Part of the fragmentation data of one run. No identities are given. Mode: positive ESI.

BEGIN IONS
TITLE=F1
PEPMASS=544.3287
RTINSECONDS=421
97.1016 3
98.9774 3
104.1053 19
124.9991 18
146.9837 3
163.0128 4
184.0392 5
184.0698 100
207.9981 6
225.9445 3
340.2346 3
365.2861 3
485.2103 3
485.2613 9
END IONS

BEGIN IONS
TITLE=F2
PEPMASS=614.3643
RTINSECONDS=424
122.0613 20
140.0712 18
158.0852 22
159.0832 12
176.0908 28
220.0364 9
267.2689 7
269.1117 7
282.0697 7
341.3020 100
342.3093 24
343.3094 11
494.2297 8
560.3378 7
END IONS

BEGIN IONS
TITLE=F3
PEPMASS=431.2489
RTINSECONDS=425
112.9962 100
121.0994 20
159.1185 22
169.0025 20
169.0254 57
187.1454 34
213.1584 17
224.2289 24
262.2135 57
274.2102 15
279.2370 15
428.3330 21
428.3810 93
429.3864 64
END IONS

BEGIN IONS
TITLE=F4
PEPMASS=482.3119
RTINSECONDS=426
83.0851 3
95.0817 10
97.0986 6
103.0726 3
109.0983 20
123.1100 4
137.1282 4
267.2601 4
285.2696 12
286.2719 3
310.3009 16
311.3079 7
341.2964 100
342.2978 23
END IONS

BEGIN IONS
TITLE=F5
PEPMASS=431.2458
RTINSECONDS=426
112.0713 12
112.9982 100
131.0096 15
135.1142 12
136.9202 24
139.0226 15
169.0252 51
224.2358 17
235.1697 13
260.1791 13
262.2113 29
263.2119 28
428.3745 68
429.3567 37
END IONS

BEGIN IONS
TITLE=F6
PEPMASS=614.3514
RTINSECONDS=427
122.0553 16
140.0685 20
158.0781 37
176.0873 31
177.0903 4
220.0311 8
276.0619 5
294.0680 12
341.2963 100
342.2980 20
542.3020 5
543.3181 4
560.3266 5
561.3131 3
END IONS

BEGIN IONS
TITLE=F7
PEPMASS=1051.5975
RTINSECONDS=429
106.0474 13
155.0081 3
260.0520 3
341.2980 48
342.2998 12
354.2975 3
421.2625 19
422.2614 4
508.2925 26
509.2957 9
510.3006 2
526.3021 100
527.3067 27
528.3101 5
END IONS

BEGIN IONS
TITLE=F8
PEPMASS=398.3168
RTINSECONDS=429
85.0267 100
86.0306 17
95.0882 12
105.0690 12
109.0995 5
129.0997 5
133.0988 5
137.0559 30
144.0987 8
150.1250 6
161.1314 7
184.0623 6
379.3001 5
398.3185 23
END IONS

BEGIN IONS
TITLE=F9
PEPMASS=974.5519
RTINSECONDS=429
106.0480 25
246.1492 13
341.2975 100
342.2979 21
356.1819 13
421.2605 39
431.2297 13
488.2501 37
508.2933 30
526.3052 57
527.3015 20
559.2816 21
801.3969 13
915.4880 11
END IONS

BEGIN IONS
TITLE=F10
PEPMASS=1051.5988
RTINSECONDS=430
88.0386 4
106.0479 15
173.0179 2
260.0460 7
341.2968 53
342.3002 13
354.2896 7
421.2604 19
422.2690 8
508.2929 34
509.2956 7
526.3026 100
527.3029 23
528.3039 5
END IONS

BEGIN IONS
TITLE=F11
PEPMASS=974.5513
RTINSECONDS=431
106.0479 28
136.0742 21
302.1293 19
341.2965 100
342.3013 25
356.1850 35
421.2658 72
431.2239 24
488.2461 90
508.2925 49
526.3028 80
527.3071 22
559.2765 45
672.3565 24
END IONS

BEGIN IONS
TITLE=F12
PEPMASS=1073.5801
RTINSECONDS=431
106.0434 4
207.9923 3
341.2971 13
461.2545 5
488.1800 2
496.3351 3
508.2951 5
526.3422 3
548.2842 100
549.2880 20
550.2847 6
551.2800 3
570.2552 2
622.0324 3
END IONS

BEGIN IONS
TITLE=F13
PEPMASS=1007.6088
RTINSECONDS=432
106.0482 4
310.2975 2
341.2967 30
342.2959 6
421.2700 3
464.3009 15
465.3076 4
482.3119 100
483.3123 22
484.3163 4
504.2922 2
508.2806 2
526.2987 8
END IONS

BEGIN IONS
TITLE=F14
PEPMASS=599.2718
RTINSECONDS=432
184.0692 7
239.1091 2
299.1296 5
300.1357 3
313.1473 100
314.1539 21
315.1458 4
341.2983 10
342.3043 3
END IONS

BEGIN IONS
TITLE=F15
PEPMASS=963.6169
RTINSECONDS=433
216.0579 2
341.2954 32
342.2992 8
421.2608 4
464.3022 18
465.3026 5
482.3110 100
483.3153 25
484.3184 4
END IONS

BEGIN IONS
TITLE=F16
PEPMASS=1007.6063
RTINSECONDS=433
184.0664 2
341.2965 27
342.3011 8
421.2590 4
464.3009 18
465.3111 5
482.3116 100
483.3151 28
484.3195 4
508.2893 3
524.3608 3
526.2990 7
527.3025 3
END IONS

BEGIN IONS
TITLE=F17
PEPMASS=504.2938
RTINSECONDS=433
120.9619 21
176.9914 13
194.9996 31
228.9758 9
270.9257 8
308.9316 12
341.2966 66
342.3016 19
363.2765 8
364.9649 14
381.2882 8
443.2440 14
461.2549 100
462.2646 12
END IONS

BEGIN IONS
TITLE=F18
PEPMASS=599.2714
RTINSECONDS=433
123.1133 4
155.0075 5
182.9928 5
184.0651 9
185.1226 4
261.0360 5
264.0969 4
285.1477 6
299.1363 6
313.0835 4
313.1472 100
314.1478 33
341.2971 28
342.3098 5
END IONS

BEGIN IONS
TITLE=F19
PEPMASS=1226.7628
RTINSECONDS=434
464.3084 7
482.3097 100
483.2361 5
483.3141 34
484.3196 8
504.2952 10
524.3635 5
526.2988 11
963.6199 26
964.6042 5
965.6335 7
965.6959 5
1007.5918 7
1023.5330 4
END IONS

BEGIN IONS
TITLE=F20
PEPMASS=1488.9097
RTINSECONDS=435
184.0674 8
482.2357 6
482.3094 80
483.2749 6
483.3117 8
483.5121 6
484.3171 8
524.2599 7
524.3553 100
525.3578 42
526.3073 7
526.3666 11
963.6351 8
1479.4343 7
END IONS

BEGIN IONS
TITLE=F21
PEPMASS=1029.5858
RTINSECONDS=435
184.0695 37
341.3110 13
462.2499 6
482.3124 15
487.2738 8
504.2986 33
505.3051 10
524.3692 23
525.3659 7
546.3380 100
547.3522 34
548.2880 32
548.3547 7
549.2782 16
END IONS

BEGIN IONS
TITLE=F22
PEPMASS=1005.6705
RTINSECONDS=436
184.0702 87
341.2969 23
421.2653 8
464.3050 13
465.3106 9
482.3187 64
483.3206 10
508.3059 8
518.2915 7
524.3658 100
525.3663 41
526.3642 8
546.3393 22
547.3408 9
END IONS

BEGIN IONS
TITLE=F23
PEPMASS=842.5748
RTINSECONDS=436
87.0942 3
104.1102 4
119.0690 3
146.9813 17
184.0719 7
253.1853 3
341.2982 5
361.2628 3
487.2737 39
488.2766 8
546.3521 100
547.2554 3
547.3486 25
548.3539 6
END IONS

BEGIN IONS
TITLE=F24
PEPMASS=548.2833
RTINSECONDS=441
104.1049 56
120.9618 5
146.9752 40
176.9879 7
194.9938 7
207.9942 7
341.2958 45
342.3033 17
443.2492 10
461.2560 6
487.2704 100
488.2747 31
489.2784 7
546.3408 9
END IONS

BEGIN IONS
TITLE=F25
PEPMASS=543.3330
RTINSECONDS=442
86.0955 2
104.1047 68
146.9777 4
184.0690 3
341.2966 9
342.3014 2
487.2659 100
488.2693 6
506.3499 4
END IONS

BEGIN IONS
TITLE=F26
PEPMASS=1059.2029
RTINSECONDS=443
104.1057 11
406.2455 3
524.3553 100
525.3604 34
526.3643 9
546.3331 33
547.3383 12
548.3369 3
627.4916 4
1047.5785 3
1047.7129 39
1048.7030 20
1049.7227 12
1050.7074 4
END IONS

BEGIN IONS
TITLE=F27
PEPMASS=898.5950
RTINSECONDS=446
84.0434 4
104.0820 4
104.1038 20
184.0713 9
245.1582 3
285.2233 5
407.2542 3
487.2703 14
488.2726 3
546.2576 6
546.3413 100
547.3421 38
548.3574 6
598.2665 3
END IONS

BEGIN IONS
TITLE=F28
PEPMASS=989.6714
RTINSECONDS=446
104.1045 21
184.0685 9
466.3143 4
487.2689 3
524.3572 100
525.3621 30
526.3696 5
546.3496 6
547.3296 4
END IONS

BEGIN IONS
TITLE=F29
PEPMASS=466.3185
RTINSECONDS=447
98.9807 7
112.9996 4
135.1112 4
136.0143 4
155.0070 10
157.0166 3
183.0387 3
184.0667 5
294.3094 100
295.3142 19
296.3254 4
312.3216 15
313.3230 5
466.3155 4
END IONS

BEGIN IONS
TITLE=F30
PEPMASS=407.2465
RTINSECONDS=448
91.0529 6
94.9908 7
112.9984 100
136.0721 25
165.0465 10
166.0523 6
169.0221 33
170.0324 13
171.0277 6
184.0630 7
189.0165 6
204.9743 8
225.0334 9
310.9828 6
END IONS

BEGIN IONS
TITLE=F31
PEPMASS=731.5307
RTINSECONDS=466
184.0703 17
357.2323 4
377.1892 3
377.2591 100
378.2664 21
379.2634 2
401.2608 8
END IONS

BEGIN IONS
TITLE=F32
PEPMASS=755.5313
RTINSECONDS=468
377.2613 30
378.2601 7
401.2590 100
402.2606 23
403.2664 4
END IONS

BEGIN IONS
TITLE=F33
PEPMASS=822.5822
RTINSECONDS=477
150.0567 4
182.0788 8
184.0649 8
185.0877 5
204.0665 6
335.1869 10
377.2633 29
378.2658 9
380.2692 7
468.2226 4
468.3076 100
469.3089 38
470.3089 5
509.2499 4
END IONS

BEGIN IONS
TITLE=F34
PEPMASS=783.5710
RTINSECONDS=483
184.0723 30
402.2976 4
403.2799 100
404.2851 23
405.2859 3
END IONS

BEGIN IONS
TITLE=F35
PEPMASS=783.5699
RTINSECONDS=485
146.9862 2
184.0719 92
185.0784 3
403.2797 100
404.2831 23
405.2875 2
END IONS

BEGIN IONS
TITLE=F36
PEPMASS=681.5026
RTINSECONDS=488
93.0702 3
184.0720 11
335.2127 3
349.2717 7
350.2731 4
351.1732 6
351.2297 100
352.1973 5
352.2363 24
353.2048 4
353.2644 91
354.2682 19
355.2788 3
679.3587 3
END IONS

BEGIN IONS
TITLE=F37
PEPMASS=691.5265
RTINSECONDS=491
122.0277 8
184.0724 100
185.0740 10
239.2333 7
241.0208 6
241.2476 3
243.0154 5
313.2697 4
358.2836 5
363.2842 17
364.2905 8
379.2648 5
405.2131 7
691.5322 89
END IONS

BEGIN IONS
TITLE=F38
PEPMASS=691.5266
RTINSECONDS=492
184.0717 100
185.0761 8
239.2397 8
241.0224 5
313.2697 4
354.2652 4
358.2807 3
359.2453 3
363.2813 7
379.2665 3
405.2126 4
454.3063 3
479.2410 3
691.5250 62
END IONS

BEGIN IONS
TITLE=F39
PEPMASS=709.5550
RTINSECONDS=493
353.2632 100
354.2667 20
355.2716 3
377.2639 5
379.2792 76
380.2820 18
381.2838 3
END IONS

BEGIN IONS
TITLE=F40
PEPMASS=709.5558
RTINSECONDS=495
351.2495 2
353.2652 100
354.2692 19
355.2715 2
379.2811 71
380.2847 16
381.2831 3
END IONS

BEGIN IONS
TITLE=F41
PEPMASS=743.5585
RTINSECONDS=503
85.0672 8
103.0695 7
184.0746 14
247.2301 10
306.2806 11
340.2927 6
379.2921 8
380.2766 8
385.2629 7
405.2787 10
479.3094 7
599.5013 14
741.5564 12
743.5582 100
END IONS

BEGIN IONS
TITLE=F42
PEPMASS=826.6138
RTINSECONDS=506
104.0566 7
109.0997 3
133.0259 4
150.0581 20
182.0815 5
366.2945 4
377.2582 8
379.2841 17
380.2886 5
414.3037 7
470.3226 100
471.3312 25
472.3281 4
474.3167 3
END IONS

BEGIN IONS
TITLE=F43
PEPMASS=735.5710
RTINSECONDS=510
184.0717 86
350.2974 4
351.3045 6
376.1980 3
377.1344 4
377.2648 45
378.2628 5
379.2810 100
380.2827 21
381.2840 5
404.3117 4
405.2955 13
406.2965 4
407.3027 4
END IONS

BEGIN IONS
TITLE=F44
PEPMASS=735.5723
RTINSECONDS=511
184.0719 61
185.0799 2
186.0756 2
377.2645 47
378.2661 17
379.2788 100
380.2418 3
380.2843 25
381.2814 5
404.3086 6
405.3054 2
END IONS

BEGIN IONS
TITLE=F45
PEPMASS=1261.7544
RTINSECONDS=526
186.0738 7
204.0833 18
366.1375 100
367.1421 13
572.5345 3
573.5216 3
END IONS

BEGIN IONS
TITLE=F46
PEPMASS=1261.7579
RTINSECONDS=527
186.0754 5
204.0857 19
366.1393 100
367.1421 14
368.1512 3
END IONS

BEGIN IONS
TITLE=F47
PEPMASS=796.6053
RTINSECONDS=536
184.0685 7
357.2446 2
381.2970 12
382.2980 5
395.2421 2
438.2991 100
439.3057 27
440.3060 4
462.2503 2
480.2886 3
END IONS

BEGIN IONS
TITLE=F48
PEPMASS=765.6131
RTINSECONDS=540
81.0727 8
184.0714 100
185.0764 8
377.1580 5
377.2742 7
379.2777 18
381.2987 23
382.2984 6
407.3106 58
408.3114 15
410.3262 7
623.5002 21
624.4960 13
625.5266 8
END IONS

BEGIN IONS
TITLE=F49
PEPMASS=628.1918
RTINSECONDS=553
167.0566 16
223.0627 81
225.0402 36
226.0415 15
266.9991 12
285.0079 48
286.0060 16
299.0601 93
300.0644 21
355.0674 100
356.0699 37
357.0690 21
359.0263 40
371.0972 12
END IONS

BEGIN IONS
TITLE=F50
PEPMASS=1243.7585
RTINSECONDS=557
144.0565 4
186.0776 6
191.0956 3
204.0874 15
366.1389 100
367.1348 12
384.1469 2
536.4924 2
END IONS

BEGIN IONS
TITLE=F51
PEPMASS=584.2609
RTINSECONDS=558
227.1142 4
269.1009 3
271.1074 3
284.1146 2
286.1293 24
287.1308 5
299.1377 100
300.1395 18
584.2642 3
END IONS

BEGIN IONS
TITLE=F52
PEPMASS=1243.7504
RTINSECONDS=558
184.0719 5
186.0724 2
187.0790 4
204.0812 12
366.0833 3
366.1396 100
366.2001 3
367.1440 20
369.1451 3
528.1817 2
536.5017 5
699.5668 2
908.4697 3
1229.8998 2
END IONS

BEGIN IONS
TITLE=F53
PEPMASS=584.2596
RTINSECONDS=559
213.1005 2
227.1180 7
269.1034 3
271.1046 3
271.1415 3
286.1300 26
287.1323 4
299.1378 100
300.1414 17
301.1450 4
584.2604 2
END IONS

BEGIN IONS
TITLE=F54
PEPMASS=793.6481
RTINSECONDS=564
184.0722 15
367.3159 20
368.3224 7
449.3221 100
450.3244 23
451.3297 4
462.2708 3
END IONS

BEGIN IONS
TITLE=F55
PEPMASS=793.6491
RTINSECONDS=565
184.0735 40
185.0760 7
186.0811 6
337.2448 5
361.2649 5
367.3184 16
368.3216 14
449.3211 100
450.3257 24
451.2776 5
451.3220 5
455.2220 5
462.2723 6
605.5374 6
END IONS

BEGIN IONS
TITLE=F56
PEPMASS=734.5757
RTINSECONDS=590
184.0721 95
264.2608 13
272.2505 9
282.2765 100
283.2780 8
300.2845 36
301.2893 12
344.2771 15
536.5014 19
537.5028 8
554.5023 50
555.5142 21
572.5066 21
573.5303 9
END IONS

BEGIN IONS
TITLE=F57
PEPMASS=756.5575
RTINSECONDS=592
126.0229 5
184.0718 23
243.1649 2
356.2590 2
480.2837 4
585.3495 2
617.5229 2
756.5560 100
END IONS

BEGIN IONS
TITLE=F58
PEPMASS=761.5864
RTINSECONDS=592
105.0623 3
124.9970 5
151.0427 3
164.0071 12
164.9231 3
184.0222 4
184.0708 100
185.0726 11
186.0711 3
208.0617 3
223.0542 4
317.2578 4
757.5563 11
758.5716 6
END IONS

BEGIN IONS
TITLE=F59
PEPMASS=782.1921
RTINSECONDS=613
184.0726 100
285.0102 18
300.0645 18
301.0560 20
337.2573 16
355.0766 22
356.0706 27
357.0659 50
358.0674 18
359.0284 15
361.0242 24
371.1038 17
372.1043 20
373.0984 19
END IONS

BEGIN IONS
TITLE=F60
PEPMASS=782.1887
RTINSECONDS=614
184.0720 100
224.0665 13
225.0589 21
285.0109 12
299.0624 21
300.0594 19
301.0576 14
355.0664 22
356.0676 33
357.0645 42
358.0695 19
373.0930 13
430.0957 10
782.1804 17
END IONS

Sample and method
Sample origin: Mus musculus
Acquired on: maXis
Material: duodenum
Health: healthy
Method: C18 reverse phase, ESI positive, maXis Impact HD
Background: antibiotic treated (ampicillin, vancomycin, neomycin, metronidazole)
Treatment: gavage of Glycocholic acid
Extract: methanol-water (7:3)
Title: Antibiotic Mice All Tissue
